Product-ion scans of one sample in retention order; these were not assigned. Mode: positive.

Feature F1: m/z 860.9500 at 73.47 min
576.8217;4 / 592.7872;4 / 604.7822;3 / 605.7734;3 / 650.8903;14 / 788.9569;3 / 801.9684;3 / 803.0852;4 / 825.1084;5 / 826.1038;3 / 828.9874;3 / 842.2092;11 / 843.0999;50 / 843.9818;100

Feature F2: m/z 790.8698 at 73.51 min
184.1438;6 / 534.7164;14 / 535.7083;7 / 552.8109;4 / 562.7083;4 / 590.8835;3 / 591.6810;3 / 592.9006;9 / 605.7465;25 / 649.7802;4 / 755.7581;4 / 771.9390;4 / 773.0073;44 / 773.9728;100

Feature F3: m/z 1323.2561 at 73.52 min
694.7050;22 / 695.8840;24 / 696.9477;35 / 712.8448;20 / 720.6085;18 / 736.7629;31 / 739.8210;20 / 1070.8241;17 / 1263.5006;46 / 1265.2141;21 / 1281.6267;27 / 1287.6874;19 / 1293.0452;19 / 1305.4006;100

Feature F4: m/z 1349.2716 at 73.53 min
710.6515;15 / 721.7600;11 / 723.8313;38 / 725.8867;18 / 736.7711;22 / 737.8323;23 / 738.8673;19 / 1286.6200;10 / 1290.4490;14 / 1292.6062;11 / 1314.6748;24 / 1318.4084;14 / 1332.4028;100 / 1333.4033;21

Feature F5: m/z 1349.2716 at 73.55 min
694.6761;12 / 709.8116;11 / 710.7017;14 / 722.9044;47 / 736.8754;28 / 737.7673;32 / 738.8467;21 / 765.7013;13 / 766.8982;14 / 1275.3981;10 / 1303.2482;10 / 1317.5601;9 / 1330.6010;24 / 1331.5535;100

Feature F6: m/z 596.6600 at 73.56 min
358.4412;100 / 359.0591;5 / 549.8288;10 / 550.8051;4 / 577.8160;4 / 578.7036;7 / 579.6253;4

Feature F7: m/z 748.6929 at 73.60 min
95.0847;2 / 123.1161;3 / 184.0728;100 / 185.0770;3 / 300.3239;3 / 338.3777;2 / 385.2742;7 / 520.5789;3

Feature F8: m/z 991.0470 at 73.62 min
95.0853;73 / 97.1004;79 / 109.1011;51 / 115.0745;45 / 121.0412;30 / 121.1015;43 / 163.1463;36 / 202.1211;44 / 204.1016;100 / 288.0274;31 / 420.0075;31 / 440.1281;30 / 924.7841;33 / 972.9722;98

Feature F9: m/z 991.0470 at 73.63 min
577.6970;11 / 579.6445;77 / 605.6795;20 / 607.6239;11 / 661.7644;8 / 689.7094;100 / 690.8494;10 / 691.8080;35 / 703.7275;7 / 717.0894;8 / 717.8287;62 / 719.0908;7 / 973.2736;37 / 974.1316;26

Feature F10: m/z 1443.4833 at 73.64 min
806.9434;55 / 807.8979;100 / 818.9546;29 / 821.0150;24 / 821.9375;27 / 834.0098;26 / 834.9199;70 / 836.0087;61 / 836.8353;22 / 839.9398;20 / 863.0419;41 / 864.0978;34 / 1426.2084;35 / 1426.9443;24

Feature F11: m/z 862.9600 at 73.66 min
106.9011;22 / 124.1113;52 / 171.1121;81 / 184.0732;100 / 203.1387;37 / 282.3131;26 / 311.2959;19 / 356.3885;32 / 424.7444;20 / 468.8117;17 / 534.6121;22 / 728.3960;21 / 843.9374;53 / 844.9268;30

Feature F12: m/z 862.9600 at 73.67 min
356.4157;10 / 563.6533;5 / 577.6685;4 / 578.7104;4 / 591.6832;2 / 605.8154;4 / 606.8480;5 / 733.9900;3 / 774.7988;3 / 802.9141;3 / 844.1982;28 / 845.1169;36 / 846.0294;100 / 846.7699;3

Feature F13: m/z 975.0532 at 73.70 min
561.6382;8 / 619.8441;5 / 647.4937;6 / 675.8682;9 / 899.2200;5 / 917.4192;5 / 919.1090;5 / 920.0560;8 / 922.1398;22 / 939.6759;15 / 940.2913;65 / 956.4735;21 / 957.2014;49 / 958.1577;100

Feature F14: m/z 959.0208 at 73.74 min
631.7305;2 / 659.7728;3 / 885.1344;4 / 906.0934;12 / 923.4983;8 / 924.1410;100 / 925.0022;3 / 940.1541;4 / 941.2045;21 / 942.1316;27

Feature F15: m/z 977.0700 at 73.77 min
563.5695;3 / 577.7158;3 / 677.7698;4 / 691.7957;4 / 703.7880;6 / 705.7864;3 / 922.0703;4 / 941.1455;11 / 942.1426;11 / 959.1560;100 / 960.0743;9

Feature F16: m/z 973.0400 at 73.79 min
664.9066;7 / 673.7816;5 / 913.1487;6 / 915.2017;5 / 917.1129;5 / 920.1885;5 / 937.1897;17 / 938.1627;65 / 939.0986;5 / 940.1858;5 / 941.1783;6 / 954.1356;22 / 955.1466;85 / 956.1147;100

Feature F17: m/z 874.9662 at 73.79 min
95.0853;1 / 109.1008;1 / 123.1166;1 / 184.0728;19 / 185.0768;1 / 267.2681;1 / 300.3254;1 / 562.6273;3 / 590.6591;2 / 594.6543;1 / 618.6902;2 / 856.9539;4 / 857.9559;1 / 874.9657;100

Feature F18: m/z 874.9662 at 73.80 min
184.0755;6 / 562.7475;13 / 575.6172;17 / 577.7026;6 / 590.7869;12 / 601.7423;9 / 618.7905;11 / 689.7181;5 / 776.9841;4 / 839.1328;4 / 840.0743;8 / 856.1123;11 / 857.1312;87 / 858.0819;100

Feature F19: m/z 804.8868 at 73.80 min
244.2629;2 / 268.2993;2 / 272.2943;9 / 282.3149;14 / 296.3306;30 / 297.3336;2 / 300.3252;100 / 301.3290;7 / 328.3568;6 / 356.3880;4 / 786.8768;8 / 787.8818;2 / 804.8887;45

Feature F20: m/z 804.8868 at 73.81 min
272.3304;6 / 282.3169;7 / 296.3690;14 / 300.3595;100 / 328.4038;7 / 356.4177;6 / 787.0208;72 / 787.9742;6

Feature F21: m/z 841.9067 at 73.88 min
519.7001;11 / 547.6841;10 / 589.7921;10 / 603.7986;13 / 631.8142;16 / 645.8280;12 / 659.9492;10 / 673.9307;13 / 687.8781;11 / 701.9189;11 / 729.9000;14 / 772.0176;10 / 824.0071;100 / 824.9772;13

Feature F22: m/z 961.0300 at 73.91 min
605.6798;6 / 633.7241;5 / 661.8102;5 / 687.7427;6 / 887.1394;3 / 900.1993;2 / 908.1221;11 / 924.4624;2 / 925.5031;10 / 926.1278;100 / 926.8429;4 / 942.9548;19 / 944.0276;91 / 944.9817;3

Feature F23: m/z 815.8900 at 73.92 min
184.0769;100 / 518.6877;6 / 519.7455;5 / 547.7433;7 / 561.8085;12 / 755.8168;5 / 757.9551;5 / 772.0526;18 / 780.1008;7 / 785.9713;9 / 787.0790;13 / 788.0801;25 / 797.9127;89 / 798.9221;7

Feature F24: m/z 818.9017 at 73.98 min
184.0108;2 / 356.4213;7 / 506.7266;3 / 534.7402;4 / 562.7804;9 / 590.7595;2 / 758.9491;2 / 773.0554;2 / 801.0165;35 / 801.9784;100

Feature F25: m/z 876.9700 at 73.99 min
562.8734;10 / 563.8739;18 / 590.9179;6 / 591.8942;13 / 618.9439;6 / 619.9407;16 / 858.2864;100 / 859.3160;9

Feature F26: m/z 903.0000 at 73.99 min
95.0853;7 / 109.1011;5 / 124.9994;5 / 184.0728;100 / 185.0764;18 / 186.0774;7 / 588.6429;5 / 589.6455;12 / 590.6559;7 / 647.7216;6 / 650.7162;10 / 883.9736;12 / 884.9723;8 / 902.9985;68

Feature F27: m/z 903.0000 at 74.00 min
547.7335;5 / 575.7809;3 / 603.6968;31 / 631.8236;3 / 650.7843;12 / 843.0121;5 / 844.0392;5 / 845.0476;9 / 867.1427;6 / 868.0547;8 / 870.9755;3 / 884.0833;13 / 885.1500;46 / 886.0497;100

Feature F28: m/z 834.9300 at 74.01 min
111.1160;4 / 184.0728;100 / 185.0761;6 / 282.3108;3 / 285.0864;4 / 300.3250;5 / 324.3647;5 / 328.3594;3 / 338.3763;5 / 356.3877;9 / 357.3891;3 / 531.8238;3 / 576.6394;6 / 816.9327;4

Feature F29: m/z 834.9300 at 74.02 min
184.1233;9 / 355.2606;9 / 356.3397;27 / 357.3067;12 / 535.8083;11 / 635.3784;13 / 638.8468;9 / 680.8318;37 / 758.7375;9 / 774.9277;12 / 789.0410;10 / 816.3768;25 / 817.0933;76 / 818.0195;100

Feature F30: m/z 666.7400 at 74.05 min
648.0218;100 / 649.0796;7

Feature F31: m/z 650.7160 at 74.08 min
300.3537;3 / 328.4051;100 / 329.1196;6 / 356.4291;13 / 370.4555;8 / 412.4898;11 / 594.7333;2 / 632.7578;4

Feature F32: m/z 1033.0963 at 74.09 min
106.8968;34 / 115.0751;52 / 123.1160;26 / 195.9983;22 / 202.1222;49 / 204.1011;100 / 220.1322;89 / 270.1850;24 / 523.0887;22 / 528.5097;25 / 596.1219;25 / 741.1606;27 / 807.6364;25 / 1015.0170;41

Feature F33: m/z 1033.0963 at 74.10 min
720.1299;9 / 731.9349;9 / 732.7156;10 / 733.9385;13 / 950.2231;15 / 968.1842;23 / 970.2872;9 / 977.1510;15 / 980.1953;20 / 984.0413;12 / 998.2550;19 / 999.9918;57 / 1015.1575;100 / 1016.1094;36

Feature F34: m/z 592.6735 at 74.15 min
591.6631;20 / 592.3846;1 / 592.4261;1 / 592.4698;1 / 592.5098;1 / 592.6736;100 / 592.8628;1 / 592.9025;1 / 592.9481;1

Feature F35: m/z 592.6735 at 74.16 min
591.9905;26 / 592.8575;100

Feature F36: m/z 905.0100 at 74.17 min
356.4077;4 / 548.7316;2 / 549.6025;2 / 577.6958;4 / 603.7220;14 / 604.7239;6 / 605.6443;26 / 631.7620;4 / 807.1122;3 / 844.8574;3 / 869.9243;2 / 886.3137;11 / 887.2786;32 / 888.0811;100

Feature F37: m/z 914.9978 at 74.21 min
630.9317;8 / 646.8169;11 / 788.9536;6 / 817.0388;27 / 855.0140;10 / 857.0560;21 / 859.1415;8 / 873.0459;12 / 879.0563;11 / 880.1626;41 / 883.0958;9 / 896.3629;16 / 897.1356;94 / 898.0944;100

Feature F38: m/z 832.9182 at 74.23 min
272.3226;13 / 355.1260;8 / 503.3519;4 / 590.8949;4 / 636.9406;4 / 691.8851;5 / 731.4122;3 / 772.8732;8 / 776.8822;3 / 787.1165;8 / 790.9714;5 / 797.8815;7 / 814.9879;81 / 815.9916;100

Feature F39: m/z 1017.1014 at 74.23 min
130.8676;32 / 217.1219;100 / 270.7063;28 / 301.1589;29 / 388.8743;34 / 469.7165;39 / 524.7487;28 / 550.7230;31 / 615.9990;33 / 643.2761;28 / 766.9545;30 / 887.3530;35 / 901.4049;28 / 999.0936;49

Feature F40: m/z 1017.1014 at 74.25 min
603.8306;11 / 661.7000;17 / 687.8529;11 / 689.8085;13 / 715.7843;13 / 717.6632;38 / 743.9467;9 / 957.0946;16 / 961.1956;16 / 962.1989;16 / 964.2458;14 / 982.3176;45 / 999.1775;100 / 1000.1218;83

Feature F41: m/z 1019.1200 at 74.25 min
90.8700;42 / 95.0853;62 / 123.1167;63 / 130.0134;42 / 231.0431;40 / 239.7417;40 / 260.3243;42 / 352.0481;41 / 451.9354;43 / 605.5485;84 / 655.4236;41 / 717.6743;93 / 719.6916;100 / 932.1108;42

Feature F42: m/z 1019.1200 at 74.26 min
577.7113;7 / 605.6379;71 / 607.6859;7 / 633.6767;10 / 689.7915;13 / 691.8167;19 / 717.8041;84 / 719.7959;48 / 745.8035;30 / 964.0896;11 / 983.1876;10 / 984.2656;9 / 1001.1898;100 / 1002.1316;13

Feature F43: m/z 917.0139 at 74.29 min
594.7382;4 / 632.7858;3 / 648.8355;3 / 818.0272;3 / 818.9994;5 / 856.9427;9 / 858.0204;4 / 859.1267;4 / 881.0413;7 / 882.0593;26 / 885.1199;3 / 898.1925;10 / 899.1927;61 / 900.1049;100

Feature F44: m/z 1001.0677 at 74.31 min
676.9211;6 / 927.3101;10 / 941.1515;7 / 943.1945;3 / 948.1844;10 / 959.1414;3 / 965.1666;12 / 966.2139;100 / 967.2948;5 / 969.1742;4 / 982.5519;10 / 983.2418;61 / 984.1954;24 / 985.1099;4

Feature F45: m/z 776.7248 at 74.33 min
184.0728;100 / 185.0768;8 / 272.2953;12 / 282.3164;5 / 296.3308;9 / 300.3244;28 / 385.2720;38 / 392.2948;5 / 492.5481;7 / 520.5841;8 / 576.6451;7 / 730.7715;9 / 758.8329;9 / 776.7325;18

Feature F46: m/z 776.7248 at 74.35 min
184.0844;12 / 300.3516;15 / 369.3968;100 / 385.3044;26 / 390.3682;10 / 392.3424;74 / 492.7606;12 / 520.7468;13 / 591.6038;22 / 720.8997;11 / 730.9454;17 / 757.8262;9 / 758.8593;78 / 759.8815;96

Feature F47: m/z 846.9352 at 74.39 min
184.0728;7 / 296.3300;7 / 300.3252;2 / 352.3925;3 / 356.3876;2 / 520.5801;2 / 534.5960;20 / 538.5913;2 / 562.6282;3 / 576.6426;3 / 590.6586;38 / 594.6529;4 / 828.9230;19 / 846.9351;100

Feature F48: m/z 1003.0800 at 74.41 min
101.0076;11 / 155.1731;12 / 184.0727;100 / 333.6716;13 / 422.0576;12 / 482.4325;11 / 553.6367;9 / 741.4037;9 / 756.9305;10 / 806.1281;10

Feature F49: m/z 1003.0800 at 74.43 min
620.9294;4 / 678.9110;5 / 898.2006;4 / 915.2721;5 / 929.2610;7 / 942.9783;11 / 947.2305;10 / 950.2198;7 / 956.3287;4 / 967.0992;10 / 968.2937;89 / 971.1989;7 / 985.2439;61 / 986.2253;100

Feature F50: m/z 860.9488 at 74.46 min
300.3762;3 / 356.3401;4 / 604.7759;2 / 814.9990;3 / 842.4677;6 / 843.2678;22 / 844.0245;100 / 844.7112;4

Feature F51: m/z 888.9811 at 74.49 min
184.0729;7 / 282.3145;2 / 338.3763;2 / 352.3925;3 / 562.6274;4 / 576.6426;23 / 580.6394;2 / 590.6586;7 / 604.6801;2 / 618.6932;2 / 632.7043;7 / 646.7199;6 / 870.9709;15 / 888.9849;100

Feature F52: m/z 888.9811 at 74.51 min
566.7748;3 / 576.7455;12 / 577.7231;5 / 589.6855;6 / 590.7694;4 / 632.7970;5 / 646.8621;3 / 829.0078;4 / 830.0076;3 / 843.0470;3 / 854.1945;8 / 870.4017;4 / 871.1748;48 / 872.0809;100

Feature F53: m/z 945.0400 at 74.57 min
620.7298;5 / 650.9266;5 / 676.8885;8 / 885.0688;4 / 886.0602;5 / 887.1356;9 / 898.9437;4 / 900.2720;3 / 909.1564;4 / 910.1393;10 / 926.3146;17 / 927.2599;55 / 928.1326;100 / 929.1815;3

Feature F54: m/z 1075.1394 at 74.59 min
992.3733;9 / 998.0496;48 / 1004.2894;9 / 1010.3032;21 / 1012.4557;13 / 1019.1550;10 / 1020.2308;13 / 1022.2069;11 / 1028.0345;100 / 1031.2000;9 / 1039.2139;11 / 1040.2253;15 / 1057.2345;78 / 1058.1901;35

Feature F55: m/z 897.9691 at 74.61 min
645.8260;14 / 673.9637;12 / 715.9302;13 / 729.9215;12 / 758.0522;12 / 771.9803;15 / 786.0928;12 / 800.0880;13 / 814.0521;13 / 827.9999;12 / 842.1365;20 / 871.1665;18 / 880.0891;100 / 880.9264;17

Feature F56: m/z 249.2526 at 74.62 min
118.1224;38 / 132.1380;100

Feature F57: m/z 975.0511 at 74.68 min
922.2073;2 / 940.1995;4 / 958.1445;100 / 958.8643;3

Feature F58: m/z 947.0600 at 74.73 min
647.7192;4 / 850.0934;2 / 884.1868;4 / 886.2496;3 / 887.0934;4 / 891.1407;3 / 910.7617;3 / 911.9113;4 / 928.5804;20 / 929.4816;50 / 930.2133;100 / 931.1564;2

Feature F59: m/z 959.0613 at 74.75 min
603.6964;6 / 631.7465;5 / 659.8514;5 / 899.1393;9 / 900.0441;4 / 900.9784;7 / 906.1848;5 / 923.1439;7 / 924.2188;40 / 927.1838;4 / 940.1090;9 / 941.1656;80 / 942.1349;100 / 943.0583;3

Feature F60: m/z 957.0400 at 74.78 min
859.0360;24 / 873.1639;4 / 897.2069;7 / 898.0520;6 / 899.2081;15 / 901.0958;8 / 915.1165;8 / 921.2218;14 / 922.2330;40 / 924.3585;7 / 925.1805;12 / 938.3341;24 / 939.2070;89 / 940.1544;100

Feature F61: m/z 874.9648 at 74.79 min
106.9048;1 / 184.0727;26 / 185.0762;1 / 300.3269;1 / 356.3892;1 / 378.4599;1 / 562.6299;3 / 590.6561;2 / 618.6926;2 / 646.7106;1 / 818.8105;1 / 856.9501;3 / 857.9548;1 / 874.9647;100

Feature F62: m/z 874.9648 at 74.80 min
184.0219;9 / 562.7271;10 / 563.7580;5 / 575.6523;11 / 577.7684;6 / 590.7469;7 / 601.6804;8 / 603.8507;5 / 618.8316;13 / 689.8074;10 / 840.1263;4 / 856.4542;8 / 857.1589;64 / 858.0458;100

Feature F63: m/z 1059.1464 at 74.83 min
148.9156;45 / 150.9550;43 / 184.0739;45 / 217.1222;100 / 390.6883;44 / 421.1469;47 / 538.2178;53 / 542.2869;45 / 606.6701;55 / 618.9346;46 / 620.1222;43 / 671.5803;45 / 717.4523;44 / 1041.1564;97

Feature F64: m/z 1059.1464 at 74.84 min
606.7845;8 / 806.6558;7 / 962.2765;10 / 983.8201;8 / 985.1949;10 / 999.3068;12 / 1003.2548;6 / 1004.2456;7 / 1006.3042;29 / 1023.4329;10 / 1024.2195;56 / 1041.3586;100 / 1042.3075;86 / 1043.2000;9

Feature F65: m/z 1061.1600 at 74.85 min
99.0374;38 / 111.0340;38 / 153.1568;37 / 192.2020;40 / 246.1896;41 / 247.1138;43 / 378.4518;50 / 405.9930;38 / 451.2878;39 / 456.1795;42 / 487.7602;41 / 762.5599;39 / 1005.9129;100 / 1043.0294;42

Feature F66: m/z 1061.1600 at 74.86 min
1001.0715;3 / 1005.1450;2 / 1006.0798;11 / 1008.3004;2 / 1012.3141;2 / 1025.2939;11 / 1026.3224;11 / 1042.4086;4 / 1043.2698;100 / 1044.1110;8

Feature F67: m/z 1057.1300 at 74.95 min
786.8916;7 / 804.6735;7 / 805.6178;6 / 955.2894;6 / 968.8705;7 / 983.2416;10 / 996.4941;7 / 997.2893;10 / 1022.2992;54 / 1025.2427;11 / 1026.1814;10 / 1038.2067;10 / 1039.1987;100 / 1040.1802;59

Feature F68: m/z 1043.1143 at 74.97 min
538.7812;5 / 687.8013;14 / 715.9305;8 / 718.9105;4 / 969.3998;11 / 984.2621;3 / 985.2866;4 / 990.2557;16 / 999.4785;3 / 1007.3871;9 / 1008.3350;100 / 1024.4237;7 / 1025.2968;45 / 1026.3342;42

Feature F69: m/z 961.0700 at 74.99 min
605.1575;5 / 605.8797;4 / 633.7072;4 / 661.7343;3 / 687.7755;5 / 689.9137;3 / 901.2091;5 / 925.4530;5 / 926.1023;19 / 927.1060;3 / 942.5266;8 / 943.2670;36 / 944.0453;100 / 945.0765;6

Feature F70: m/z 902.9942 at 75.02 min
590.7976;25 / 591.7817;10 / 603.7252;6 / 646.9667;14 / 647.8961;5 / 885.1945;69 / 886.1619;100

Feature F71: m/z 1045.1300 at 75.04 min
183.1705;35 / 184.0724;100 / 195.8016;35 / 197.9652;41 / 226.2784;33 / 267.3017;40 / 358.9262;37 / 367.1966;34 / 418.1397;38 / 460.3614;33 / 549.5934;34 / 585.2601;37 / 770.6370;37 / 823.4575;36

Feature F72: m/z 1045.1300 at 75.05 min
687.7552;4 / 939.8488;3 / 952.2506;3 / 971.3376;10 / 985.0588;7 / 986.3495;4 / 989.0679;3 / 990.1030;4 / 992.1985;11 / 1002.0691;3 / 1010.2516;80 / 1011.1849;4 / 1027.1086;25 / 1028.2119;100

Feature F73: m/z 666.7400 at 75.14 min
647.9685;100 / 648.8854;13

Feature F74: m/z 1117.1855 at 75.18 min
512.5768;12 / 865.1953;24 / 991.4187;18 / 1038.1826;16 / 1056.7299;15 / 1057.5873;12 / 1060.2168;16 / 1061.2762;41 / 1064.5776;14 / 1071.2072;15 / 1073.1654;48 / 1085.1743;14 / 1099.3431;100 / 1100.4528;18

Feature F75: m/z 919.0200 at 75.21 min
590.7936;7 / 591.9113;7 / 595.9446;8 / 619.6686;7 / 635.0043;7 / 638.8818;6 / 681.0047;8 / 858.9764;10 / 860.7926;7 / 873.1848;10 / 884.1624;9 / 900.2080;22 / 901.2982;72 / 902.1621;100

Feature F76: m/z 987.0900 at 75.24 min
650.7515;3 / 659.7438;3 / 687.7823;4 / 927.2712;4 / 928.1454;6 / 929.1976;5 / 943.3278;3 / 950.6792;3 / 951.4728;4 / 952.2753;9 / 968.2123;13 / 969.2932;46 / 970.1873;100 / 971.1144;2

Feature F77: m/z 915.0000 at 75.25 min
590.8347;14 / 645.8271;7 / 646.8356;12 / 856.9431;10 / 878.9879;7 / 880.1569;19 / 884.2725;10 / 885.1512;7 / 886.2332;15 / 897.0183;79 / 898.1028;100

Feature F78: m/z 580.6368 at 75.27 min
312.3278;4 / 562.7585;100 / 563.7509;50

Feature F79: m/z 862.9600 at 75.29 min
282.3148;14 / 283.3181;11 / 296.3304;30 / 297.3338;25 / 300.3252;100 / 301.3287;78 / 302.3317;16 / 352.3929;16 / 353.3965;14 / 356.3878;47 / 357.3909;50 / 358.3942;13 / 844.9451;20 / 862.9616;69

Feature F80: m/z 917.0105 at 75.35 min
323.3130;4 / 532.7621;3 / 578.6545;2 / 617.9009;2 / 648.8809;3 / 858.1384;4 / 859.0181;3 / 881.0220;3 / 882.0977;7 / 883.0040;2 / 898.0800;7 / 899.1483;49 / 900.1294;100 / 900.9822;2

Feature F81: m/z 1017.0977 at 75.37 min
112.8411;38 / 192.7791;38 / 228.8667;45 / 259.2051;100 / 361.3160;62 / 430.3839;46 / 459.9698;43 / 576.7031;50 / 760.8469;46 / 812.4261;42

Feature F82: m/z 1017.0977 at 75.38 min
982.2128;4 / 999.3333;7 / 1000.2250;100

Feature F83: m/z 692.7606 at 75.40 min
282.3197;5 / 381.4651;4 / 520.7090;6 / 538.7136;4 / 674.9233;100 / 675.8973;56

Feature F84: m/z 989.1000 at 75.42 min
356.4421;3 / 633.8931;2 / 689.6682;6 / 715.8170;2 / 891.1008;3 / 926.2211;3 / 928.4207;3 / 929.2159;5 / 933.8992;2 / 943.2555;3 / 954.1649;4 / 971.0055;32 / 972.2153;100 / 973.3931;5

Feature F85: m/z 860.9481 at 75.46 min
184.0728;1 / 272.2938;1 / 282.3149;3 / 296.3304;6 / 300.3252;26 / 301.3285;1 / 328.3566;2 / 338.3771;2 / 352.3928;3 / 356.3878;15 / 357.3903;1 / 842.9391;4 / 843.9397;1 / 860.9493;100

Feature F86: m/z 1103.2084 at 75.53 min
559.9933;6 / 638.8502;9 / 808.9642;12 / 931.2100;7 / 949.2008;8 / 980.9976;9 / 1041.9531;6 / 1044.1768;17 / 1047.1392;9 / 1048.1221;38 / 1059.3419;8 / 1068.2080;7 / 1085.3958;100 / 1086.3815;12

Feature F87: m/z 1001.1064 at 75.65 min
716.8883;11 / 903.2104;9 / 939.9398;7 / 943.1744;8 / 943.7769;6 / 945.3278;7 / 956.0997;7 / 965.1145;9 / 966.2064;23 / 972.4647;8 / 982.3134;8 / 983.1580;88 / 984.2286;100 / 992.9255;7

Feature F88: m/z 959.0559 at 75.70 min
646.8860;51 / 647.8855;25 / 941.2841;76 / 942.2405;100

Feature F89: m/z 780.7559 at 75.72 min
102.1112;5 / 121.8732;5 / 146.9807;13 / 182.9440;5 / 184.0729;100 / 200.1025;5 / 259.1942;6 / 369.7090;6 / 387.0637;5 / 388.3112;6 / 389.3033;19 / 392.2916;6 / 465.1365;6

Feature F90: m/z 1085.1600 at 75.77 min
95.0850;85 / 106.8998;88 / 127.1446;74 / 147.9597;68 / 184.0734;96 / 298.1028;80 / 329.9809;89 / 509.5259;78 / 538.6073;75 / 623.1607;83 / 849.2924;74 / 929.6205;71 / 1011.0489;72 / 1060.2704;100

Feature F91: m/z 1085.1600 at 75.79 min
831.8098;4 / 832.7488;4 / 833.7194;3 / 1011.3358;10 / 1025.3917;4 / 1027.3265;3 / 1032.3046;15 / 1043.3669;3 / 1049.3358;10 / 1050.2494;100 / 1053.1035;7 / 1066.6842;10 / 1067.3491;29 / 1068.2749;50

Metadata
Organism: Homo sapiens
Instrument: LTQ Orbitrap Velos
Material: primary lung fibroblasts
Treatment: mock infection (control)
Time: 48 h
Method: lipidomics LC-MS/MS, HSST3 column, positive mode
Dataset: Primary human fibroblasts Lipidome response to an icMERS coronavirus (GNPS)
